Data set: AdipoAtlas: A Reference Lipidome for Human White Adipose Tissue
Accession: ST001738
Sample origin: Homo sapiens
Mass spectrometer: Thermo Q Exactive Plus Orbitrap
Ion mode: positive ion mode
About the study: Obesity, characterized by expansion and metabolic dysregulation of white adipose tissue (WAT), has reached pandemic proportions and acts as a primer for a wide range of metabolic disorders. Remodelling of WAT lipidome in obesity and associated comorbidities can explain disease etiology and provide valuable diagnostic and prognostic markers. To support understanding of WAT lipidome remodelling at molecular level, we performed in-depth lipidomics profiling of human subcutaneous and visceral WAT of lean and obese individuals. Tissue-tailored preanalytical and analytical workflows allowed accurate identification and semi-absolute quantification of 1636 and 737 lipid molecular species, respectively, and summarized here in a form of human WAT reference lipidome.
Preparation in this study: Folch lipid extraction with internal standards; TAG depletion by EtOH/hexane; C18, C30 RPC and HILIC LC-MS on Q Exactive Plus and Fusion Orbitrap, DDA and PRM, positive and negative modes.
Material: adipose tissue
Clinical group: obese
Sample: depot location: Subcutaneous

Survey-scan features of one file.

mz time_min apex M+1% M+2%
158.027 18.71 2.5e7 - -
216.085 18.71 1.5e7 - -
146.980 18.71 3.2e6 - -
215.089 18.72 2.5e6 - -
144.982 18.74 7.2e6 - -
214.095 18.74 2.1e6 - -
198.185 18.75 1.4e7 - -
100.076 18.76 4.0e6 - -
214.085 18.76 2.3e6 - -
212.074 18.78 2.0e6 - -
103.132 18.79 9.2e6 - -
141.000 18.79 7.7e6 - -
868.738 18.82 1.8e7 58 -
882.754 18.82 2.8e6 73 -
873.694 18.82 2.1e6 65 -
141.000 18.83 7.2e6 - -
216.085 18.83 1.4e7 - -
837.694 18.84 3.0e6 58 -
146.980 18.84 2.9e6 - -
159.011 18.84 2.4e6 - -
198.185 18.85 1.3e7 - -
144.982 18.85 7.0e6 - -
214.085 18.86 2.2e6 - -
146.980 18.87 3.2e6 - -
125.986 18.87 2.1e6 - -
832.738 18.88 3.1e7 57 17
141.000 18.90 7.7e6 - -
100.076 18.90 4.7e6 - -
149.023 18.91 2.1e6 - -
198.185 18.94 1.4e7 - -
100.076 18.94 4.5e6 - -
899.709 18.94 4.4e6 59 -
944.769 18.94 3.5e6 64 -
146.980 18.95 3.2e6 - -
894.754 18.96 3.6e7 64 -
144.982 18.96 6.1e6 - -
875.709 18.99 2.1e7 60 21
891.683 18.99 8.4e6 59 -
158.027 19.02 2.5e7 - -
216.085 19.02 1.4e7 - -
141.000 19.02 7.8e6 - -
103.132 19.06 8.1e6 - -
141.000 19.09 7.1e6 - -
970.785 19.09 3.0e6 76 -
917.699 19.10 7.0e6 - -
216.085 19.11 1.4e7 - -
214.095 19.11 2.2e6 - -
901.725 19.12 1.8e7 64 20
918.702 19.13 4.8e6 31 11
198.185 19.14 1.3e7 - -
216.085 19.16 1.3e7 - -
141.000 19.17 7.3e6 - -
216.085 19.22 1.4e7 - -
144.982 19.22 6.3e6 - -
773.662 19.22 4.4e6 54 15
198.185 19.23 1.3e7 - -
100.076 19.24 4.4e6 - -
768.707 19.25 9.6e7 51 14
908.769 19.25 2.7e6 - -
215.089 19.25 2.5e6 - -
214.095 19.25 2.4e6 - -
700.627 19.27 2.8e7 44 10
158.027 19.27 2.5e7 - -
216.085 19.28 1.3e7 - -
141.000 19.28 7.4e6 - -
683.600 19.28 5.4e6 56 -
102.128 19.30 9.2e7 - -
859.757 19.30 1.2e7 35 8
845.741 19.31 2.0e7 - -
815.652 19.31 5.9e6 - -
799.678 19.32 1.7e7 53 16
102.128 19.34 8.3e7 - -
844.738 19.34 3.3e7 - -
816.655 19.34 3.3e6 36 15
495.440 19.34 2.7e6 - -
796.729 19.34 8.4e7 20 -
858.754 19.34 2.0e7 - -
794.684 19.34 3.0e6 59 -
794.761 19.34 2.7e6 - -
198.185 19.36 1.1e7 - -
144.982 19.37 5.7e6 - -
798.735 19.37 2.7e6 - -
102.128 19.39 6.8e7 - -
920.769 19.42 4.4e7 63 -
216.085 19.42 1.2e7 - -
521.456 19.42 4.0e6 - -
820.778 19.42 3.3e6 - -
141.000 19.43 7.6e6 - -
102.128 19.47 6.4e7 - -
946.785 19.47 2.0e7 66 23
826.697 19.47 1.1e7 - -
841.667 19.47 6.7e6 - -
205.182 19.48 2.0e6 - -
842.671 19.50 4.1e6 - -
820.779 19.52 3.9e6 - -
825.693 19.53 2.1e7 - -
141.000 19.53 6.5e6 - -
549.488 19.53 2.9e6 - -
827.700 19.54 3.4e6 - -
215.089 19.56 2.2e6 - -
158.027 19.57 2.2e7 - -
216.085 19.57 1.1e7 - -
820.698 19.58 4.7e6 47 -
820.706 19.58 4.1e6 54 -
821.701 19.58 2.6e6 - -
141.000 19.60 5.8e6 - -
100.076 19.62 4.2e6 - -
216.085 19.63 1.1e7 - -
158.027 19.64 2.0e7 - -
820.779 19.64 3.8e6 51 -
141.000 19.65 6.5e6 - -
821.701 19.66 2.0e6 - -
102.128 19.70 6.7e7 - -
216.085 19.70 1.3e7 - -
846.796 19.70 2.7e6 64 -
884.769 19.72 1.1e7 63 -
158.027 19.73 2.1e7 - -
144.982 19.73 5.3e6 - -
103.132 19.73 5.1e6 8 -
100.076 19.73 4.1e6 - -
973.804 19.74 2.3e6 36 -
159.011 19.74 2.0e6 - -
846.796 19.75 2.9e6 - -
141.000 19.76 6.2e6 - -
886.776 19.76 2.3e6 - -
102.128 19.78 7.3e7 - -
158.027 19.79 2.2e7 - -
198.185 19.80 1.0e7 - -
972.801 19.80 3.1e6 - -
141.000 19.81 6.6e6 - -
820.779 19.83 3.3e6 - -
102.128 19.85 6.4e7 - -
547.472 19.86 3.1e6 - -
216.085 19.89 1.2e7 - -
141.000 19.90 6.1e6 - -
102.128 19.92 5.3e7 - -
100.076 19.93 3.8e6 - -
782.723 19.93 2.9e6 - -
851.709 19.94 3.0e7 - -
867.683 19.94 8.4e6 57 -
853.715 19.94 6.5e6 - -
211.686 19.95 2.9e6 - -
852.712 19.97 1.8e7 - -
908.768 20.03 2.8e6 - -
846.808 20.04 2.5e6 63 -
847.800 20.05 3.2e6 - -
872.813 20.05 3.2e6 65 -
846.720 20.06 3.4e6 - -
215.089 20.08 2.1e6 - -
158.027 20.11 2.1e7 - -
872.734 20.11 2.8e6 67 -
198.185 20.12 9.9e6 - -
216.085 20.13 1.2e7 - -
141.000 20.13 6.7e6 - -
872.813 20.15 4.2e6 67 19
231.116 20.17 6.6e6 - -
102.530 20.17 5.0e6 - -
198.185 20.19 9.3e6 - -
870.754 20.20 9.3e6 55 -
927.740 20.21 4.8e6 64 -
158.027 20.22 2.1e7 8 5
216.085 20.22 1.2e7 - -
925.795 20.22 5.6e6 - -
102.642 20.23 3.2e6 - -
951.811 20.25 2.0e6 - -
948.801 20.27 3.2e7 69 25
102.530 20.28 4.9e6 - -
158.027 20.29 2.1e7 - -
872.814 20.29 3.7e6 - -
216.085 20.30 1.2e7 - -
214.095 20.30 2.1e6 - -
102.128 20.30 7.2e7 - -
100.076 20.30 4.3e6 - -
102.530 20.32 4.4e6 - -
102.642 20.32 2.9e6 - -
102.128 20.34 7.2e7 - -
158.027 20.35 2.1e7 - -
141.000 20.35 7.5e6 - -
231.116 20.35 7.1e6 - -
198.185 20.36 1.1e7 - -
782.723 20.36 1.0e7 54 14
102.128 20.39 6.7e7 - -
141.000 20.41 6.3e6 - -
872.813 20.41 4.6e6 70 -
877.725 20.43 2.9e7 63 20
808.738 20.43 4.5e7 53 16
893.699 20.43 9.0e6 58 20
218.190 20.44 2.5e6 21 -
872.725 20.46 6.1e6 61 -
100.087 20.47 2.6e6 - -
917.663 20.47 2.2e6 67 -
216.085 20.48 1.2e7 - -
876.782 20.48 7.1e6 - -
898.831 20.50 2.4e6 - -
872.827 20.50 2.1e6 - -
100.087 20.53 5.0e6 - -
100.087 20.56 5.7e6 - -
198.185 20.57 9.1e6 - -
904.744 20.58 1.3e7 - -
100.086 20.58 2.1e6 - -
834.754 20.59 8.7e7 60 18
103.131 20.59 4.0e6 - -
839.709 20.59 2.5e6 - -
872.734 20.60 2.4e6 - -
898.831 20.62 2.8e6 - -
873.816 20.63 2.5e6 - -
158.027 20.65 2.0e7 - -
216.085 20.66 1.1e7 - -
873.815 20.67 2.8e6 30 -
872.814 20.70 5.1e6 - -
215.089 20.72 2.5e6 - -
100.087 20.77 5.3e6 - -
905.746 20.79 4.3e6 27 -
898.831 20.79 2.8e6 79 -
903.740 20.80 2.0e7 - -
102.128 20.81 6.2e7 - -
920.717 20.81 3.8e6 34 -
102.128 20.84 6.3e7 - -
216.085 20.84 1.2e7 - -
141.000 20.85 6.9e6 - -
198.185 20.88 1.1e7 - -
100.076 20.88 4.0e6 - -
898.831 20.88 2.7e6 - -
158.027 20.90 2.1e7 - -
216.085 20.90 1.3e7 - -
911.788 20.90 5.0e6 37 -
919.714 20.91 5.6e6 - -
102.128 20.92 7.3e7 - -
100.087 20.94 4.0e6 - -
910.785 20.94 6.4e6 - -
216.085 20.95 1.3e7 - -
103.131 20.95 6.1e6 3 -
102.128 20.98 8.0e7 - -
198.185 20.99 1.1e7 - -
937.804 21.00 2.0e6 - -
158.027 21.00 2.6e7 - -
141.000 21.01 6.9e6 - -
216.085 21.03 1.2e7 - -
102.642 21.03 2.9e6 - -
102.530 21.04 5.3e6 - -
102.529 21.04 2.2e6 - -
866.728 21.05 4.0e6 28 -
102.865 21.05 3.5e6 - -
881.699 21.05 2.2e6 - -
896.770 21.06 3.9e7 63 -
936.801 21.06 2.9e6 - -
102.642 21.07 4.3e6 - -
215.089 21.07 2.2e6 - -
865.725 21.08 5.9e6 - -
102.866 21.08 3.9e6 - -
198.185 21.10 1.1e7 - -
144.982 21.10 4.1e6 - -
102.128 21.11 7.8e7 - -
876.793 21.11 2.1e6 - -
141.000 21.12 6.4e6 - -
102.642 21.12 5.3e6 - -
102.753 21.12 3.6e6 - -
216.085 21.13 1.2e7 - -
102.530 21.15 8.6e6 - -
875.788 21.15 6.3e6 - -
928.744 21.15 5.7e6 - -
102.642 21.15 5.5e6 - -
100.076 21.16 4.0e6 - -
943.714 21.16 3.3e6 57 -
886.785 21.19 8.4e7 60 20
948.801 21.19 5.6e7 69 23
158.027 21.19 2.1e7 7 -
927.740 21.19 1.0e7 - -
105.421 21.19 2.4e6 - -
102.128 21.20 8.8e7 8 -
198.185 21.20 1.2e7 - -
953.756 21.20 2.5e6 77 -
216.085 21.20 1.2e7 - -
144.982 21.20 4.1e6 - -
891.741 21.20 3.6e6 - -
141.000 21.23 7.5e6 - -
144.982 21.25 5.4e6 - -
215.089 21.26 2.1e6 - -
892.744 21.27 2.1e6 - -
974.816 21.29 5.3e6 - -
102.866 21.29 4.1e6 - -
102.128 21.30 9.8e7 0 -
158.027 21.30 2.3e7 - -
216.085 21.30 1.4e7 - -
141.000 21.30 6.7e6 - -
144.982 21.30 5.5e6 - -
100.076 21.30 4.5e6 - -
975.820 21.32 3.9e6 40 -
102.754 21.32 6.7e6 - -
102.866 21.32 4.3e6 - -
212.074 21.32 2.0e6 - -
929.756 21.33 8.6e6 63 21
945.731 21.33 3.1e6 64 25
102.128 21.34 9.5e7 8 -
198.185 21.34 1.2e7 - -
141.000 21.34 6.9e6 10 -
214.084 21.34 2.2e6 - -
102.128 21.36 9.7e7 - -
102.754 21.36 6.1e6 - -
100.076 21.36 4.3e6 - -
231.116 21.39 7.3e6 - -
144.982 21.39 5.9e6 - -
817.668 21.39 2.3e6 52 -
801.694 21.40 7.1e6 61 15
100.076 21.44 4.1e6 - -
144.982 21.45 5.7e6 - -
205.686 21.45 2.1e6 - -
799.748 21.45 7.3e6 - -
215.089 21.45 2.1e6 19 -
523.472 21.46 8.3e6 39 -
843.683 21.46 6.1e6 60 -
822.792 21.46 5.2e6 51 -
828.712 21.47 1.2e7 34 -
823.717 21.49 3.7e6 - -
827.709 21.50 2.0e7 - -
823.798 21.51 4.1e6 - -
205.686 21.51 3.0e6 17 -
158.027 21.51 1.9e7 - -
822.702 21.53 2.8e6 - -
822.795 21.54 7.9e6 - -
549.487 21.55 9.8e6 44 10
577.519 21.55 3.9e6 - -
102.128 21.56 1.9e7 - -
212.190 21.58 3.2e6 - -
849.816 21.61 4.7e6 31 -
848.736 21.62 5.5e6 64 -
158.027 21.64 1.4e7 - -
848.824 21.64 4.6e6 48 -
212.190 21.64 4.0e6 - -
869.699 21.65 4.7e6 64 -
212.441 21.66 2.3e6 - -
850.818 21.66 2.1e6 - -
212.190 21.67 4.3e6 18 -
848.715 21.69 4.3e6 50 -
874.829 21.69 3.1e6 - -
853.725 21.71 2.0e7 58 20
848.812 21.71 8.9e6 - -
102.128 21.72 1.5e7 - -
575.503 21.74 6.8e6 - -
849.828 21.74 2.1e6 - -
874.829 21.76 4.4e6 67 -
874.749 21.76 2.9e6 - -
913.804 21.76 2.4e6 - -
874.842 21.76 2.3e6 - -
576.506 21.77 2.7e6 - -
102.128 21.79 1.5e7 - -
102.754 21.80 7.1e6 - -
158.027 21.85 1.7e7 - -
102.754 21.85 9.4e6 - -
102.753 21.85 3.7e6 12 -
927.810 21.86 1.1e7 21 -
929.755 21.88 6.1e6 63 -
102.866 21.88 5.8e6 - -
102.865 21.88 2.4e6 - -
603.534 21.90 2.4e6 - -
216.085 21.92 1.1e7 - -
102.128 21.93 2.6e7 - -
912.800 21.94 3.5e6 - -
950.816 21.95 4.7e7 65 24
874.827 21.95 4.3e6 - -
105.645 21.95 2.0e6 - -
158.027 21.96 1.8e7 - -
848.812 22.01 4.2e6 - -
102.128 22.02 2.1e7 - -
810.754 22.03 3.6e6 58 -
874.829 22.04 8.4e6 46 -
218.694 22.04 3.8e6 - -
158.027 22.05 1.7e7 - -
879.740 22.06 2.8e7 62 20
895.714 22.07 5.5e6 - -
874.741 22.09 1.2e7 27 -
158.027 22.09 1.1e7 - -
875.744 22.09 8.2e6 - -
874.716 22.09 2.9e6 - -
877.795 22.10 8.8e7 18 -
100.198 22.10 5.5e6 - -
218.945 22.10 2.9e6 - -
100.087 22.11 6.4e6 - -
857.759 22.11 2.4e6 - -
218.694 22.12 5.1e6 19 -
875.846 22.15 2.6e6 - -
215.093 22.15 1.5e7 - -
879.799 22.15 2.5e6 25 -
900.847 22.16 4.4e6 33 -
100.310 22.17 7.7e6 - -
896.718 22.17 4.0e6 - -
100.310 22.17 2.6e6 - -
102.128 22.18 2.0e7 - -
100.088 22.20 4.4e7 - -
601.519 22.20 5.6e6 - -
875.833 22.20 5.5e6 33 -
100.199 22.21 3.2e7 - -
100.198 22.21 1.3e7 - -
901.850 22.21 4.0e6 34 -
900.741 22.21 2.4e6 - -
158.027 22.22 1.2e7 - -
905.816 22.22 2.1e6 - -
100.087 22.24 2.2e7 - -
100.311 22.24 1.1e7 - -
100.088 22.25 5.4e7 - -
